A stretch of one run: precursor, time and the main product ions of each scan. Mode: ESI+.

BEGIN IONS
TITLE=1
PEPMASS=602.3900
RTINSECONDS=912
577.7551 27
498.1602 40
417.2600 119
416.2565 54
415.2538 37
265.1648 31
221.1380 86
178.1166 40
177.1121 305
175.0962 37
135.0899 45
134.0888 102
133.0859 999
131.0706 51
117.0912 67
104.1070 62
102.0677 81
90.0628 28
END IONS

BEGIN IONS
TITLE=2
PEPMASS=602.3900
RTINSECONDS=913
595.2654 20
594.1501 999
585.5159 115
584.4641 54
572.5728 15
550.2551 29
544.4512 131
503.0235 161
494.2790 16
417.2972 120
416.3327 81
415.3875 22
365.0045 11
342.9733 20
273.7261 13
251.8912 18
229.7371 11
END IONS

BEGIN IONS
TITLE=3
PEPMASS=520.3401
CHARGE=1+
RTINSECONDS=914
503.4065 999
502.4554 113
185.0298 243
184.0572 904
124.9502 14
END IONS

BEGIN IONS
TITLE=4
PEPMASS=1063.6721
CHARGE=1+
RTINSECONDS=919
1004.8262 29
727.5735 89
703.5662 80
569.5463 16
568.5945 16
558.4773 86
545.2657 18
544.4629 999
534.5828 72
526.4733 104
520.4807 915
502.4840 91
495.4656 16
494.4965 15
END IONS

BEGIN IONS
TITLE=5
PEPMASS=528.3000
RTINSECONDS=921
511.5138 39
510.4494 152
387.4187 999
386.4470 186
385.4373 200
258.1949 11
END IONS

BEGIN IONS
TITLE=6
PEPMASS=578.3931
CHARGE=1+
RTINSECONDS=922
570.4249 15
569.6429 62
566.2202 20
561.4693 90
560.4301 108
546.4877 21
544.4041 17
543.5045 13
521.1435 25
520.4349 999
519.0551 17
517.6267 16
437.3292 92
393.4649 17
390.3424 19
378.4044 22
184.9242 15
184.0917 342
END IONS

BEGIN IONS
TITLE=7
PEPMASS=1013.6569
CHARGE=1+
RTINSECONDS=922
520.3399 48
502.3292 12
494.3244 213
476.3138 44
258.1104 13
184.0735 999
125.0000 18
104.1073 171
END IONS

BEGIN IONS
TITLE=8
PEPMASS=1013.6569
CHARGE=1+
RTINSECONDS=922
995.8307 12
954.6636 21
703.4768 11
677.5009 66
624.1990 17
623.5254 417
534.4490 60
520.4677 999
519.4446 11
508.4812 85
502.4561 93
495.3268 12
494.4462 919
476.4234 153
END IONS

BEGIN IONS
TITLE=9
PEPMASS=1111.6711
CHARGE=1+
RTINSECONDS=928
568.3396 140
550.3293 34
544.3408 32
198.0890 10
184.0734 999
125.0000 24
104.1072 176
END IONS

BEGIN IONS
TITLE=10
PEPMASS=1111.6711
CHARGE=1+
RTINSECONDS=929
1093.8794 11
1052.7842 24
751.5349 57
727.5537 12
648.1793 16
647.5231 298
582.4656 69
568.4231 999
558.4413 54
550.4130 146
544.4183 813
526.4370 78
END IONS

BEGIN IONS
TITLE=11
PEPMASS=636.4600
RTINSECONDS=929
636.4589 85
619.4328 175
493.2913 86
293.2384 270
292.2354 395
291.2321 322
248.2090 151
247.2059 152
184.0733 191
178.1154 127
177.1120 273
166.0943 97
165.0910 184
135.0903 104
134.0893 332
133.0860 999
121.0649 124
90.0633 127
END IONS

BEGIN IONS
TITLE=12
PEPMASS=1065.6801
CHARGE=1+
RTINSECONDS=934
729.5637 68
728.5879 81
705.6007 49
704.5884 68
559.5819 80
558.5010 53
546.4746 519
545.4806 999
544.4678 663
535.5015 63
534.5117 55
527.4503 103
526.4393 63
522.4879 393
521.4886 849
520.4891 623
503.4417 80
502.4612 76
END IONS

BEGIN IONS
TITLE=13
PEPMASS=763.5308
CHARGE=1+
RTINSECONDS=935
755.0547 49
746.6271 583
745.6045 823
733.1895 50
731.5448 90
728.6980 190
727.6630 155
717.5748 46
706.4408 59
705.6110 999
700.8760 56
665.6160 44
661.5975 92
618.5403 52
578.7166 202
578.0226 48
506.2468 72
184.1766 154
END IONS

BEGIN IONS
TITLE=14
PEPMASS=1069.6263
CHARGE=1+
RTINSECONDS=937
1051.7339 92
1041.1067 36
977.6432 22
824.1168 25
823.1041 20
810.1748 40
798.7223 41
618.4749 26
568.6262 39
545.4353 56
544.4795 999
543.5094 214
542.5361 120
526.5518 42
521.5614 38
520.5724 20
484.4881 55
483.3429 21
END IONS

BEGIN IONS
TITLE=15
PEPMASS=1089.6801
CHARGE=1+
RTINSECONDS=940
1072.8470 278
1071.8857 151
1028.6396 89
625.5433 134
624.5359 324
623.5557 212
570.4447 432
569.4386 999
568.4294 702
551.5382 117
550.4849 98
546.4669 334
545.4424 853
544.4826 679
527.4606 85
522.4561 272
521.4463 652
520.4387 646
END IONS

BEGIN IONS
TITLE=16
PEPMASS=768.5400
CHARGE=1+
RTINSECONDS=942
293.2389 199
292.2357 392
291.2325 363
249.2124 102
248.2092 282
247.2060 322
178.1157 74
177.1122 180
166.0946 81
165.0911 141
149.0961 132
147.0806 153
134.0894 290
133.0861 999
131.0707 98
122.0682 72
121.0650 187
90.0633 150
END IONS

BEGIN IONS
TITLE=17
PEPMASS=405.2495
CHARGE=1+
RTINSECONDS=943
405.2510 14
375.2521 596
321.1922 106
318.1817 20
303.1817 999
291.1944 368
274.1678 24
247.1188 20
237.1346 16
220.1079 29
219.1241 43
135.0665 52
END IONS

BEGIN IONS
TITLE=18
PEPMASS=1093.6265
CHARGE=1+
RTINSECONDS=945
1076.8961 42
1075.7562 180
1066.0045 27
1063.9403 37
1062.9222 113
1061.6818 42
1032.7925 107
1001.8131 67
616.5768 27
574.6014 37
573.4799 27
570.1533 52
568.4865 999
567.6179 99
545.5157 39
542.6388 37
521.7003 26
520.2869 42
END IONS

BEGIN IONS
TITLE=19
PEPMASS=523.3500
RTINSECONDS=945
506.5105 13
505.4473 999
504.7979 35
503.4550 92
481.3588 60
453.0408 11
187.0514 98
186.0760 347
185.0883 281
184.0757 494
END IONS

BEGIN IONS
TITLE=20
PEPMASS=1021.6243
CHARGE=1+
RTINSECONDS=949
1003.9309 272
1001.1777 164
986.8568 194
981.7017 82
960.7194 138
892.1729 100
849.0491 123
790.9719 104
776.7887 91
671.6287 92
617.5941 113
573.5186 108
568.4713 138
557.6655 90
520.5819 999
502.4995 140
454.4395 281
315.2584 83
END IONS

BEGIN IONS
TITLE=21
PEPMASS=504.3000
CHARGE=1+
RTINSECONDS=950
487.3596 24
486.3809 151
485.4860 13
445.3575 22
444.3703 45
443.3362 10
364.1762 15
363.3430 999
362.3671 214
361.3555 236
END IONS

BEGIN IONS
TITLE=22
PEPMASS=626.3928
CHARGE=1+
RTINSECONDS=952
618.5024 119
617.6094 999
609.3204 136
608.4162 374
594.4648 82
580.8118 62
568.3936 939
567.3397 65
566.5045 93
563.3558 66
526.2225 144
514.6899 57
495.4672 83
485.4627 142
441.3696 605
364.3835 79
356.1357 332
184.1245 58
END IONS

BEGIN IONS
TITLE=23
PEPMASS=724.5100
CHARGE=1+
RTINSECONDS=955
293.2383 173
292.2356 361
291.2324 389
249.2124 84
248.2087 239
247.2055 265
209.1171 58
184.0736 218
177.1122 187
166.0947 61
165.0910 144
149.0959 84
147.0806 123
134.0892 215
133.0860 999
131.0704 76
121.0649 172
90.0635 141
END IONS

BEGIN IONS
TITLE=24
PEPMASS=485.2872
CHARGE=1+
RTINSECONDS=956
477.4999 95
476.7515 136
468.4525 285
467.4431 412
449.3973 43
442.3657 166
441.4729 112
427.4433 63
393.0547 59
359.3446 999
335.3541 86
291.2931 214
288.2981 86
271.2799 62
247.1676 42
235.2234 43
177.1282 66
133.0791 75
END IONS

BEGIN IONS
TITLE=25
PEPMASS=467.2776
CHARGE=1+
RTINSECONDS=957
461.4757 318
459.3666 76
458.4878 355
455.4226 85
450.4639 294
449.4245 999
439.2231 63
435.3144 371
422.4799 591
421.4139 207
409.4894 83
407.4356 84
400.3458 69
395.1883 72
354.6538 50
352.9271 51
345.4179 131
227.2785 193
END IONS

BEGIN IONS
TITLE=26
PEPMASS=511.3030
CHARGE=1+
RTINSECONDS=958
505.2639 190
503.4710 102
494.5215 277
493.4710 999
479.4628 129
475.4218 243
468.4245 62
466.4065 830
465.5419 79
455.3169 121
453.3658 404
432.7159 69
419.2122 267
413.4051 74
389.3596 75
339.2812 737
228.2344 381
227.2006 269
END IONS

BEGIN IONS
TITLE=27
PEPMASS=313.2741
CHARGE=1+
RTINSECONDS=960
281.2769 70
271.3206 122
258.2568 55
257.2339 999
253.2593 92
243.1768 82
235.2303 52
217.1598 94
215.2503 185
213.2678 87
191.2011 102
151.1440 53
149.1284 115
131.1486 79
125.1401 46
109.0989 290
95.1325 349
85.1131 156
END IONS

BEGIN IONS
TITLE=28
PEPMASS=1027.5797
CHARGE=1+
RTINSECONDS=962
1009.7520 24
966.6190 17
546.4907 11
543.5581 12
526.3588 999
508.3651 111
502.3562 395
483.4146 16
385.3397 94
361.2658 171
END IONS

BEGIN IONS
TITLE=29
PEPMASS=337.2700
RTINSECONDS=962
319.3395 999
301.2708 152
263.2578 886
245.2850 474
189.1518 152
175.1473 246
163.1846 227
161.1518 288
149.1313 219
147.1022 167
135.1096 228
133.0805 152
123.1185 244
121.0883 265
109.1194 290
107.1290 182
95.1014 368
81.1067 180
END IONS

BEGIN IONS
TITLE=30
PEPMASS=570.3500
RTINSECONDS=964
561.2401 11
553.4674 70
552.4563 999
551.5164 575
550.5453 16
509.3994 10
385.4391 11
227.2628 12
186.0521 16
185.0909 59
184.1201 740
END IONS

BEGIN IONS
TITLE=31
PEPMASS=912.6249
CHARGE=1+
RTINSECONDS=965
305.2476 501
287.2364 64
261.2212 999
191.1064 45
184.0734 131
177.1116 117
165.0909 143
163.1118 122
149.0960 129
147.0805 321
135.1170 44
135.0804 142
133.0860 898
131.0705 90
121.0649 370
119.0497 46
117.0913 68
91.0545 65
END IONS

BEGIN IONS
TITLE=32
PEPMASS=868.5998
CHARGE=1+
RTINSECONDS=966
305.2477 647
303.2687 46
287.2368 83
261.2213 596
209.1172 44
193.1222 36
191.1065 54
184.0732 75
177.1121 195
175.0963 68
165.0910 154
163.1115 47
149.0963 59
147.0804 156
133.0860 999
131.0704 110
121.0649 146
117.0912 45
END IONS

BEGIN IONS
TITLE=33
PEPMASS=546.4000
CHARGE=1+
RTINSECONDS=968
528.3356 105
459.2471 20
403.2328 47
291.2321 185
247.2057 107
209.1168 55
186.0776 220
185.0770 355
184.0733 999
177.1122 62
165.0909 122
147.0804 23
133.0860 266
124.9998 18
121.0650 94
106.1109 19
105.1104 152
104.1072 550
END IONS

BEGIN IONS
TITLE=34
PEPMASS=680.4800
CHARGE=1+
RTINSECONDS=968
293.2385 281
292.2354 463
291.2324 350
249.2115 129
248.2091 280
247.2059 308
184.0734 189
177.1125 191
166.0944 118
165.0914 188
149.0960 92
147.0806 125
135.0902 103
134.0893 352
133.0861 999
131.0704 87
121.0652 218
90.0632 193
END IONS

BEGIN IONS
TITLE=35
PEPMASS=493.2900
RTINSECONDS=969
485.4418 58
484.5636 999
483.7666 39
476.3976 824
475.3689 590
465.4279 17
458.4930 21
449.5156 20
435.5163 19
433.4444 33
419.3914 35
393.9474 24
393.1842 78
380.4563 16
339.3333 206
338.2950 35
184.0323 159
155.1234 16
END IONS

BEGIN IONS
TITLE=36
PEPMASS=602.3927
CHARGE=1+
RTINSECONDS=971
602.3992 65
591.3679 49
584.3663 62
479.4656 56
463.9605 50
328.2888 55
257.1407 49
177.1129 220
146.0961 57
134.0896 62
133.0860 999
131.0700 83
130.8295 48
124.0802 76
113.1192 58
107.0315 54
104.1074 191
102.0681 87
END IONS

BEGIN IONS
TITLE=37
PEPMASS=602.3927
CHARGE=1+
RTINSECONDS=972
594.9810 25
594.1133 999
585.5224 208
584.4870 79
572.1996 23
567.0617 19
544.3961 588
518.9542 17
503.5104 69
502.8203 163
489.5418 16
461.4404 14
417.3637 42
416.3535 15
387.2733 15
364.8015 16
251.7167 23
229.7810 13
END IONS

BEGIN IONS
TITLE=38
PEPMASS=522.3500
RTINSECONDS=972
522.3456 334
504.3359 118
339.2769 14
259.1143 12
258.1089 13
186.0777 269
185.0770 393
184.0734 999
106.1108 13
105.1104 138
104.1072 404
END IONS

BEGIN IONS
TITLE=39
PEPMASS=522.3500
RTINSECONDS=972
504.4208 999
503.4485 70
502.4570 41
438.3347 14
186.0446 72
185.0448 130
184.0343 275
END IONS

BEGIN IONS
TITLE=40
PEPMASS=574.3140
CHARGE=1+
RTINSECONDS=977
567.1955 58
557.4385 999
556.7304 61
531.6005 30
530.4871 255
529.4881 441
528.2026 30
488.4703 36
470.3974 238
469.4511 43
449.4196 46
448.4676 36
403.3634 65
390.4012 441
389.3795 77
335.3707 32
316.3396 43
291.3442 48
END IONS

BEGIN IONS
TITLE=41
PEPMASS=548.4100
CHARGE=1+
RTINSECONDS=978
505.2321 999
487.2211 224
425.2662 165
407.2559 143
385.2741 201
293.2376 84
292.2351 69
248.2085 69
247.2057 77
195.0028 167
186.0776 118
185.0762 71
184.0732 299
176.9917 85
133.0860 154
121.0648 101
120.9662 181
104.1071 115
END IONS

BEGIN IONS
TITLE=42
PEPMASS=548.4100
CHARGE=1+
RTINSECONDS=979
531.4460 999
530.5529 249
529.5281 24
505.3136 107
487.2860 121
405.2682 12
184.1378 11
END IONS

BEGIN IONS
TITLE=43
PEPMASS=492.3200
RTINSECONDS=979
484.0025 662
475.4192 999
474.4513 132
464.4543 25
392.8379 41
380.3255 25
337.3769 34
184.1472 12
END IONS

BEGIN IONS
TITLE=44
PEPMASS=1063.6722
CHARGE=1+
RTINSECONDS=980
544.3401 396
526.3290 77
520.3395 390
502.3291 80
258.1103 25
184.0734 999
125.0000 19
104.1072 635
END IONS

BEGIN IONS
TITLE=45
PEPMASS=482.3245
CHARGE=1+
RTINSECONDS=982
465.3555 34
464.3768 999
184.0608 249
104.0835 102
END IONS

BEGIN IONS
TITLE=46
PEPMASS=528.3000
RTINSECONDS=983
510.4424 999
509.5470 23
508.4672 32
468.4419 23
467.4066 13
387.3963 306
386.4173 54
385.3817 57
313.3367 13
181.0587 14
END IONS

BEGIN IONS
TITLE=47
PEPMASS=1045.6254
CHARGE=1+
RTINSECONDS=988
1028.8749 334
1027.8643 107
1016.9229 35
984.7461 47
984.0612 33
773.7509 35
613.4293 30
545.1002 30
544.4269 440
543.4307 95
542.5545 31
526.3875 66
524.4590 30
521.8267 31
521.2211 36
520.3890 999
503.5554 34
343.2072 55
END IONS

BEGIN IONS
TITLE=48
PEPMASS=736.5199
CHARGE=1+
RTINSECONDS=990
349.2740 36
305.2475 671
303.2680 35
287.2372 72
261.2211 478
221.1384 33
209.1171 78
193.1220 35
191.1064 64
184.0732 315
177.1120 215
175.0965 58
165.0909 199
149.0958 55
147.0804 137
133.0859 999
131.0703 96
121.0648 160
END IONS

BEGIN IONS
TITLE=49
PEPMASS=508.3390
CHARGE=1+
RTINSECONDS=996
508.3320 999
354.2780 5
184.0732 251
124.9997 8
104.1070 19
END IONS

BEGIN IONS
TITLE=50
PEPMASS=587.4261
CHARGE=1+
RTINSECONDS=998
578.9680 102
570.4980 481
569.3978 999
555.4897 100
549.9174 70
542.1640 61
541.2452 109
529.4955 498
528.2686 86
527.4716 98
524.1086 112
511.5545 62
510.9489 76
478.4675 75
475.4576 88
349.3307 65
227.1059 74
184.0471 283
END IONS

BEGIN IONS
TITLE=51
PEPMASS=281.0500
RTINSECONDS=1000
264.1651 45
263.1740 999
251.2390 24
245.2388 197
239.2565 33
225.1850 31
207.0662 261
206.0561 72
205.1277 120
199.2517 40
197.2194 37
169.1155 27
165.1801 28
163.1567 30
155.1670 29
151.1093 19
149.1865 56
123.0963 27
END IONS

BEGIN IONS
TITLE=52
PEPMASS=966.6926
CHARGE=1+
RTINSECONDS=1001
221.1380 23
184.0733 288
183.2104 18
177.1120 227
175.0963 50
161.1170 16
159.1020 14
135.1013 17
133.0859 999
131.0702 87
125.1325 13
117.0912 177
115.0754 16
113.1325 23
113.0594 27
111.1171 35
99.1168 18
97.1012 32
END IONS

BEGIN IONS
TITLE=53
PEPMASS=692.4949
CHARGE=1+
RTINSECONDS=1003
305.2477 715
287.2376 47
261.2213 913
209.1174 62
207.1382 33
191.1068 37
185.0768 60
184.0733 760
177.1121 128
165.0910 254
163.1117 97
149.0962 104
147.0805 248
135.0805 64
133.0860 999
131.0704 61
121.0649 418
117.0911 34
END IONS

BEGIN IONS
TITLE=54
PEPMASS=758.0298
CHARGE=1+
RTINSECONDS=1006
429.0843 40
415.0360 134
359.0287 199
355.0709 126
344.9761 36
341.0177 160
340.0046 497
299.0624 271
285.0112 29
281.0513 204
239.0949 43
225.0422 88
221.0840 153
185.0775 67
184.0732 999
167.0551 32
149.0446 205
133.0854 51
END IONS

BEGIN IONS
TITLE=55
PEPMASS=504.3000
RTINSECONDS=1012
487.3531 249
363.2802 999
362.2791 159
361.2738 248
361.2118 419
360.2093 285
293.2391 262
292.2348 190
291.2333 137
178.1158 108
166.0944 134
165.0909 283
135.0899 89
134.0894 249
133.0859 508
122.0679 119
121.0648 176
90.0633 100
END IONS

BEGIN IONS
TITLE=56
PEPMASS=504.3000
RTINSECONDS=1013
487.4008 999
486.3669 660
484.3030 28
443.3183 21
363.3004 166
362.3710 42
361.2978 40
END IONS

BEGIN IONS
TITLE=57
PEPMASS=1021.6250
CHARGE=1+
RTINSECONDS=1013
1004.5918 80
1003.6837 257
989.6501 108
981.8224 84
977.6229 100
976.6226 117
960.6813 244
945.8103 64
895.8998 61
893.5896 64
884.7955 64
873.1398 100
869.7173 67
609.4417 71
602.6018 61
547.5758 116
520.5307 999
519.5882 102
END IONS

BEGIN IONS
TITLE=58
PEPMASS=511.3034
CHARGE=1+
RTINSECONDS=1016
503.5658 61
502.8277 331
494.3968 365
493.4063 999
480.8174 68
479.3459 164
476.4466 81
475.3735 312
467.5177 71
466.5638 432
453.5413 387
435.5269 122
419.3236 96
413.4758 84
399.3399 60
308.7148 67
227.2499 121
186.1370 76
END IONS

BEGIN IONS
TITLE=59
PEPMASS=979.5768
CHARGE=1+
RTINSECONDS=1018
502.2986 39
484.2815 30
478.2917 26
460.2883 36
361.2738 677
337.2737 999
330.2783 90
306.2803 52
287.2365 57
269.2257 35
263.2367 32
216.0626 57
203.1798 58
198.0525 53
184.0732 269
155.0093 26
119.0858 36
98.9838 28
END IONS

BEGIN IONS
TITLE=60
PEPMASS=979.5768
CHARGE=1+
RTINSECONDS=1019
962.5559 11
961.6323 50
502.3329 999
484.3207 120
478.3509 517
460.3297 71
441.4320 11
361.2776 69
337.2881 73
END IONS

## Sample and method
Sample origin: Mus musculus; MERS coronavirus
Instrument: LTQ Orbitrap Velos
Preparation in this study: MPLEx chloroform/methanol extraction of lung homogenate; lipid (organic) phase analysed by LC-MS/MS on an LTQ Orbitrap Velos, positive mode, HSS T3 column.
This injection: dose: 5x10^4 pfu; treatment: icMERS-CoV MA1 infection, 5x10^4 pfu; material: lung; time: day 2; strain: C57BL/6J-hDPP4; method: lipidomics LC-MS/MS positive mode, LTQ Orbitrap Velos, HSS T3
Dataset: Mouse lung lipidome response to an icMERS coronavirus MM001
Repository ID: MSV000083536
